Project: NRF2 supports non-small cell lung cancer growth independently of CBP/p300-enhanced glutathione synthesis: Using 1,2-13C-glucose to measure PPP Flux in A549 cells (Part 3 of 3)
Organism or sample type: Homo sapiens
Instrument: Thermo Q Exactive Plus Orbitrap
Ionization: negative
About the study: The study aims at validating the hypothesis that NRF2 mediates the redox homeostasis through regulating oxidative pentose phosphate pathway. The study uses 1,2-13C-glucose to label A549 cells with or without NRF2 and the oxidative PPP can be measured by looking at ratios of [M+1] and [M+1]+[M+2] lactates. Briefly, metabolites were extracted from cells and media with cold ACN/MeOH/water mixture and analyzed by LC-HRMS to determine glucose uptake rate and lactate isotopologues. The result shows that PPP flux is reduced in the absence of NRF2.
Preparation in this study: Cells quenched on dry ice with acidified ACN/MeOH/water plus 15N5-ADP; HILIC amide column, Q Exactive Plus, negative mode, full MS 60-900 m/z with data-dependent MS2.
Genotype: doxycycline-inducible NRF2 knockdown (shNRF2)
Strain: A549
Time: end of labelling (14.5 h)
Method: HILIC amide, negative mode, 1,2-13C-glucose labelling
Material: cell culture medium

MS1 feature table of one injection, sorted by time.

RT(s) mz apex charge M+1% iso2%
320 125.899 3.0e5 - - -
320 76.969 1.3e5 - - -
320 362.399 7.2e4 - - -
320 60.019 2.7e5 - - -
320 290.894 7.3e4 - - -
320 135.944 6.4e5 - - -
321 117.928 1.1e6 - - -
322 255.196 7.1e4 - - -
322 120.021 1.8e5 - - -
322 217.011 1.3e5 - - -
322 116.923 7.1e4 - - -
322 116.933 4.7e5 - - -
323 388.562 1.1e5 - - -
323 278.001 9.7e5 - - -
323 286.912 2.8e5 - - -
323 137.026 7.2e4 - - -
324 125.899 2.6e5 - - -
324 116.933 5.0e5 - - -
324 237.030 8.3e4 - - -
324 65.013 1.3e6 - - -
324 136.990 4.7e5 - - -
324 325.967 1.1e5 - - -
324 389.063 8.1e4 - - -
324 237.951 2.1e5 - - -
324 328.071 1.4e5 - - -
325 125.899 2.5e5 - - -
325 315.928 1.5e5 - - -
325 120.021 2.0e5 - - -
325 288.291 8.4e4 - - -
325 61.019 1.6e5 - - -
326 248.989 8.6e4 - - -
326 146.965 6.4e5 - - -
327 125.899 2.6e5 - - -
327 225.186 7.5e4 - - -
327 368.871 7.9e4 - - -
328 125.899 2.4e5 - - -
328 120.021 2.0e5 - - -
328 288.040 7.4e4 - - -
329 94.979 1.1e6 - - -
329 120.021 1.6e5 - - -
329 383.567 1.2e5 - - -
329 200.023 1.2e5 - - -
329 154.938 9.1e4 - - -
329 125.899 2.9e5 - - -
329 169.877 1.8e5 - - -
329 248.845 7.8e4 - - -
331 366.057 8.7e4 - - -
331 137.026 8.5e4 - - -
331 123.901 7.7e5 - - -
331 355.082 8.2e4 - - -
331 125.899 2.5e5 - - -
332 116.933 4.6e5 - - -
332 125.899 2.8e5 - - -
332 288.040 8.4e4 - - -
332 116.886 7.2e4 - - -
332 511.759 7.6e4 - - -
332 383.066 2.4e5 - - -
333 116.933 4.5e5 - - -
333 217.107 7.1e4 - - -
333 125.899 2.7e5 - - -
333 216.992 7.3e4 - - -
333 65.013 1.2e6 - - -
333 94.979 1.1e6 - - -
333 295.920 1.1e5 - - -
333 354.086 1.1e5 - - -
333 155.064 8.7e4 - - -
333 137.026 7.8e4 - - -
333 165.021 7.1e4 - - -
333 116.969 7.0e4 - - -
334 116.933 4.5e5 - - -
335 125.899 2.3e5 - - -
335 120.021 1.2e5 - - -
335 288.291 8.0e4 - - -
336 125.899 2.6e5 - - -
337 224.877 1.3e5 - - -
337 248.960 7.1e4 - - -
338 307.957 8.9e4 - - -
338 125.899 2.9e5 - - -
339 154.996 7.4e4 - - -
340 94.979 1.1e6 - - -
340 65.013 1.2e6 - - -
340 125.899 3.1e5 - - -
340 327.087 1.4e5 - - -
340 146.965 6.0e5 - - -
340 62.003 2.6e5 - - -
340 155.063 9.4e4 - - -
341 425.124 2.6e5 - - -
341 61.971 1.8e5 - - -
341 116.933 4.9e5 - - -
341 63.991 1.9e5 - - -
342 137.026 7.4e4 - - -
343 154.939 9.1e4 - - -
343 388.813 7.3e4 - - -
343 94.979 1.1e6 - - -
344 116.933 4.6e5 - - -
344 155.063 8.8e4 - - -
345 62.003 2.5e5 - - -
346 116.933 4.4e5 - - -
346 369.097 1.2e5 - - -
348 94.979 1.0e6 - - -
348 496.161 7.7e4 - - -
348 426.126 7.2e4 - - -
349 125.899 2.8e5 - - -
350 309.101 8.1e4 - - -
350 398.124 3.7e5 - - -
350 217.011 1.5e5 - - -
350 155.064 8.1e4 - - -
350 125.899 2.8e5 - - -
350 100.003 1.1e5 - - -
351 142.019 3.3e5 - - -
351 137.026 8.5e4 - - -
351 268.130 7.6e4 - - -
351 125.899 3.0e5 - - -
351 61.019 1.6e5 - - -
351 154.938 8.5e4 - - -
352 116.933 4.2e5 - - -
352 217.011 1.3e5 - - -
352 383.568 7.5e4 - - -
352 248.987 7.3e4 - - -
354 125.899 2.9e5 - - -
354 143.990 7.0e4 - - -
354 65.013 1.0e6 1 5 -
354 123.901 8.7e5 - - -
355 125.899 2.9e5 - - -
356 469.161 1.2e5 - - -
356 327.003 9.3e4 - - -
356 196.054 9.6e4 - - -
356 186.076 1.4e5 - - -
356 267.054 1.0e5 - - -
357 94.979 1.0e6 - - -
357 224.989 3.3e5 - - -
357 226.985 7.4e4 - - -
357 168.980 6.9e4 - - -
357 125.899 3.4e5 - - -
358 127.896 1.5e5 - - -
358 154.996 8.3e4 - - -
358 173.104 1.5e5 - - -
359 137.026 7.5e4 - - -
359 65.013 1.0e6 1 4 -
360 94.979 1.0e6 1 4 -
360 125.899 2.8e5 - - -
361 116.933 4.1e5 - - -
361 62.003 2.2e5 - - -
361 155.063 8.6e4 - - -
361 216.992 7.6e4 - - -
363 94.979 1.0e6 - - -
363 146.965 4.6e5 - - -
363 154.938 9.0e4 - - -
363 65.013 8.5e5 - - -
363 134.894 1.3e5 - - -
363 116.933 4.2e5 - - -
364 112.954 3.1e5 - - -
365 365.556 1.1e5 - - -
365 76.969 1.2e5 - - -
365 217.106 7.2e4 - - -
365 94.979 1.1e6 - - -
366 154.946 1.0e6 - - -
366 216.992 7.1e4 - - -
368 456.996 1.2e5 - - -
368 94.979 1.0e6 - - -
368 112.954 3.7e5 - - -
369 217.013 1.1e5 - - -
369 125.899 2.5e5 - - -
369 248.990 7.6e4 - - -
370 365.054 2.2e5 - - -
370 62.003 1.8e5 - - -
370 282.545 8.4e4 - - -
370 95.951 3.8e5 - - -
370 377.062 2.5e5 3 72 -
371 511.425 8.4e4 - - -
371 164.011 2.6e5 - - -
371 116.933 4.3e5 - - -
371 217.011 1.5e5 - - -
371 117.928 1.0e6 - - -
371 243.033 1.5e5 - - -
371 142.016 1.2e5 - - -
372 65.013 9.1e5 - - -
372 125.899 2.2e5 - - -
372 116.887 7.0e4 - - -
372 143.020 9.1e4 - - -
372 216.992 7.8e4 - - -
372 137.026 9.2e4 - - -
373 125.899 2.4e5 - - -
373 154.938 9.4e4 - - -
373 169.877 1.3e5 - - -
373 76.969 1.1e5 - - -
374 383.066 1.4e5 - - -
374 374.992 3.6e5 - - -
374 120.021 1.1e5 - - -
375 94.979 1.2e6 - - -
375 155.064 9.1e4 - - -
375 217.107 7.3e4 - - -
375 154.996 8.1e4 - - -
375 126.904 6.9e4 - - -
375 216.900 7.1e4 - - -
376 146.907 9.2e4 - - -
376 364.562 8.3e4 - - -
376 125.899 2.3e5 - - -
376 216.992 7.4e4 - - -
377 388.562 7.6e4 - - -
